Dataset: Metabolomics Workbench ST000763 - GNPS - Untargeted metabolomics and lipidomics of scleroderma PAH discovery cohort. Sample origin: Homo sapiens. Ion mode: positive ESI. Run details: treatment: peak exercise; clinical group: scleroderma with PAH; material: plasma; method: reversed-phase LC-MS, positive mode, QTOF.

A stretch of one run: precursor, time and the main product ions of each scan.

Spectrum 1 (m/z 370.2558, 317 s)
(55.0570 1)
(55.0609 1)
(79.0563 1)
(85.0453 1)
(86.1021 2)
(88.1143 1)
(100.1085 1)
(100.1178 1)
(118.9200 3)
(136.9286 1)
(162.9477 22)
(173.1293 1)
(180.9609 2)
(184.0756 2)
(222.0198 6)
(252.1460 1)
(252.1628 1)
(262.2563 11)
(264.2593 1)
(264.2823 1)
(294.2266 1)
(311.1211 1)
(340.7173 1)
(353.3391 1)
(355.2477 2)
(361.2528 23)
(370.2588 100)

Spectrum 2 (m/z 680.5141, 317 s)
(59.0632 4)
(184.0734 22)
(185.0762 7)
(186.0772 4)
(495.2574 1)
(621.3417 5)
(622.3437 3)
(622.3696 1)
(678.2025 1)
(678.3339 1)
(680.5120 100)

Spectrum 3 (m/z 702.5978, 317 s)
(86.0979 2)
(125.0003 5)
(184.0730 100)
(185.0762 41)
(684.5519 10)
(700.3198 5)

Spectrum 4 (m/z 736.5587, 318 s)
(184.0731 18)
(678.5071 100)
(736.5551 35)

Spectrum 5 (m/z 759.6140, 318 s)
(184.0736 26)
(683.5463 1)
(701.5587 100)

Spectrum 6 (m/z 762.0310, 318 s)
(184.0742 16)
(185.0811 2)
(186.0812 2)
(444.2166 4)
(473.2986 2)
(540.4750 15)
(541.4692 2)
(651.4315 3)
(664.4495 6)
(664.4748 14)
(665.4593 5)
(665.4878 6)
(681.4326 5)
(701.5563 12)
(701.5781 9)
(702.4844 9)
(702.5471 4)
(703.5632 55)
(713.0358 2)
(723.5408 64)
(723.6124 1)
(724.5435 11)
(724.5648 3)
(731.5241 6)
(732.0280 38)
(741.4623 7)
(759.6088 1)
(762.0363 100)

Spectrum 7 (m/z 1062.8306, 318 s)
(184.0730 11)
(540.4763 3)
(558.5392 1)
(664.4387 2)
(664.4662 20)
(664.4996 1)
(665.4707 1)
(665.4944 4)
(680.4068 2)
(700.4512 3)
(700.4850 7)
(701.4874 3)
(701.5584 72)
(702.5652 2)
(712.5309 1)
(712.5554 2)
(723.5425 100)
(724.5183 2)
(724.5510 30)
(725.5439 4)
(739.5042 2)
(781.5291 2)
(1004.6115 2)
(1004.6438 1)
(1042.0243 2)

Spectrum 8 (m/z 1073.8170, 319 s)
(540.4755 5)
(664.4672 10)
(723.5414 100)
(724.5497 4)
(1073.8114 70)

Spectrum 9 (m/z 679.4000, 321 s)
(59.0631 12)
(124.9995 2)
(184.0727 100)
(185.0764 20)
(186.0779 4)
(621.3465 6)

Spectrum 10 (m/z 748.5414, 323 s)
(100.1125 1)
(184.0735 18)
(649.3276 2)
(649.3496 1)
(688.4354 1)
(689.4383 1)
(689.5517 1)
(689.5870 1)
(690.5612 25)
(712.5623 1)
(718.5377 1)
(748.5500 100)

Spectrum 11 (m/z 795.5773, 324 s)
(104.1076 6)
(143.1570 5)
(184.0724 22)
(469.3463 14)
(601.5327 5)
(611.4660 12)
(612.4680 44)
(612.5317 7)
(617.4704 5)
(630.4279 21)
(654.4753 6)
(665.4664 7)
(700.2756 11)
(713.5308 19)
(713.5550 23)
(723.5560 10)
(724.5290 19)
(726.5096 6)
(726.5629 6)
(733.5086 9)
(733.5270 5)
(735.4738 13)
(736.4620 100)
(764.4966 7)
(765.4979 16)
(777.5504 6)
(790.4712 12)
(793.0029 6)

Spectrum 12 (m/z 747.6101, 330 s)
(184.0726 35)
(689.5599 100)
(729.5876 2)
(747.6038 51)

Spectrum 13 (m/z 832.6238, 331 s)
(184.0726 16)
(207.9949 1)
(504.3051 1)
(534.2585 1)
(563.3490 2)
(647.4454 4)
(647.5034 1)
(649.5248 1)
(676.4640 2)
(687.4863 3)
(691.4763 3)
(695.3567 2)
(728.5119 1)
(750.5555 5)
(772.5644 2)
(773.4788 2)
(773.5018 1)
(774.5674 100)
(802.5464 1)

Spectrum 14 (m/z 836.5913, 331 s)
(165.0861 1)
(184.0720 16)
(429.3662 1)
(526.3275 1)
(593.4562 2)
(596.4623 1)
(600.4846 2)
(600.5091 3)
(651.5236 15)
(651.5585 2)
(651.5819 1)
(695.4427 1)
(711.5360 1)
(737.4922 5)
(751.5590 3)
(776.5177 7)
(776.5505 3)
(777.5992 1)
(777.6270 1)
(778.4537 1)
(778.5374 100)
(792.5043 5)
(805.5168 1)
(818.6039 2)
(818.6324 4)
(836.5840 41)

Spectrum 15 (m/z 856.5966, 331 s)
(59.0643 6)
(73.0760 7)
(86.1014 6)
(100.1163 6)
(184.0723 88)
(185.0746 11)
(219.1785 7)
(526.3307 11)
(593.4007 30)
(628.2842 8)
(673.4711 40)
(727.5598 8)
(752.5120 9)
(755.5178 9)
(755.5576 60)
(757.5983 13)
(788.5417 33)
(791.5646 33)
(796.5069 64)
(796.5297 8)
(798.5417 45)
(798.5730 100)
(798.6188 7)
(810.5551 9)
(812.4971 33)
(825.4929 27)
(825.5213 13)
(834.5811 13)

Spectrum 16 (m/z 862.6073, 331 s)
(184.0727 9)
(585.5230 9)
(698.5602 1)
(718.4580 3)
(750.5735 1)
(775.5753 4)
(777.5233 6)
(780.5482 1)
(802.4932 1)
(802.5280 2)
(804.4294 2)
(804.5577 100)
(845.4712 3)
(845.4916 2)
(845.5408 3)

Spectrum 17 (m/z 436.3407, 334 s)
(85.1006 1)
(88.1110 4)
(100.1112 2)
(113.1307 2)
(121.0243 3)
(149.0224 62)
(167.0348 11)
(279.1566 19)
(279.1797 2)
(316.0037 4)
(352.2021 8)
(353.1722 1)
(353.1969 8)
(353.2193 5)
(391.2883 48)
(419.3073 8)
(419.3839 1)
(436.3452 100)

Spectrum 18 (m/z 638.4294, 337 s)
(88.1129 3)
(223.0516 3)
(271.2054 2)
(279.1147 4)
(335.1757 4)
(453.1218 5)
(509.1856 22)
(565.2491 17)
(621.3104 100)
(638.4305 21)

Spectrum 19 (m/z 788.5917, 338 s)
(184.0732 18)
(605.4575 1)
(730.5401 100)
(788.5941 45)

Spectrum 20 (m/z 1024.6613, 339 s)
(236.2404 1)
(252.2714 1)
(264.2682 13)
(490.5019 1)
(502.5011 7)
(520.5090 63)
(538.5182 16)
(682.5622 10)
(700.5741 4)
(801.5410 2)
(806.5096 2)
(844.6179 20)
(862.6281 14)
(920.5135 1)
(964.4457 1)
(964.4884 4)
(964.5491 1)
(980.5096 1)
(1006.6688 100)
(1021.4366 2)

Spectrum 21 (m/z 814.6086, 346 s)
(184.0732 14)
(631.4690 4)
(755.4596 4)
(756.5534 100)
(814.6031 24)

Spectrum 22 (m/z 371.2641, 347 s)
(57.0704 1)
(71.0875 1)
(79.0588 1)
(82.0674 1)
(86.0971 1)
(104.1083 3)
(107.0840 1)
(118.9204 3)
(124.9952 1)
(129.0539 3)
(135.9235 1)
(136.9304 1)
(147.0701 1)
(162.9467 28)
(166.0579 2)
(184.0762 3)
(222.0190 10)
(239.1385 3)
(252.1480 1)
(259.1857 1)
(264.2681 14)
(266.1451 1)
(278.1625 1)
(294.2121 2)
(304.3040 1)
(311.1647 1)
(362.2597 42)
(371.2643 100)

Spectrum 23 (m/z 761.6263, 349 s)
(184.0731 25)
(524.3152 1)
(685.5667 1)
(703.5755 100)
(761.6197 16)

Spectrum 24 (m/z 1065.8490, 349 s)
(184.0727 13)
(542.4899 3)
(666.4859 9)
(703.5745 100)
(704.5782 2)
(725.5573 57)
(726.5673 1)
(1065.8450 44)

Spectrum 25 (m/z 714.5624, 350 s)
(184.0730 27)
(502.5018 1)
(542.4890 17)
(573.4898 19)
(573.5276 1)
(666.4847 29)
(667.4748 2)
(685.0262 2)
(703.5707 100)
(704.5695 2)
(704.6002 1)
(714.5535 56)

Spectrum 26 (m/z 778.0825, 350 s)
(184.0727 67)
(185.0782 12)
(595.4763 53)
(704.5789 10)
(719.4411 28)
(719.4714 48)
(719.4934 5)
(725.5629 10)
(756.5549 55)
(757.5571 100)
(757.5921 8)
(757.6162 5)
(758.5598 61)

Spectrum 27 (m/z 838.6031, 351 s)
(184.0733 11)
(780.5533 100)
(838.6064 18)

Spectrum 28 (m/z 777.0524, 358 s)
(125.0004 4)
(184.0728 100)
(185.0756 2)
(502.3212 2)
(503.3131 3)
(504.3475 2)
(542.4988 3)
(547.5222 2)
(568.5037 8)
(597.5030 2)
(619.4671 11)
(627.5312 4)
(645.4860 5)
(666.4741 4)
(682.4415 2)
(692.4980 18)
(725.5553 22)
(743.4371 2)
(743.4694 10)
(747.5301 3)
(750.0637 3)
(750.5598 2)
(751.5728 67)
(752.5750 4)
(762.5543 3)
(769.4778 4)
(777.0519 57)

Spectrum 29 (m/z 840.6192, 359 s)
(184.0726 15)
(781.4716 1)
(781.5580 1)
(782.5669 100)

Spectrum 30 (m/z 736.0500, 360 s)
(100.1067 4)
(184.0746 18)
(475.8029 5)
(476.2987 12)
(502.5004 10)
(520.5088 16)
(521.5037 18)
(521.5262 10)
(522.5251 27)
(528.5098 15)
(529.5358 8)
(546.5116 5)
(547.5151 5)
(552.5345 68)
(552.5647 8)
(553.5322 5)
(676.5289 100)
(677.5186 17)
(704.5687 12)
(706.5175 54)
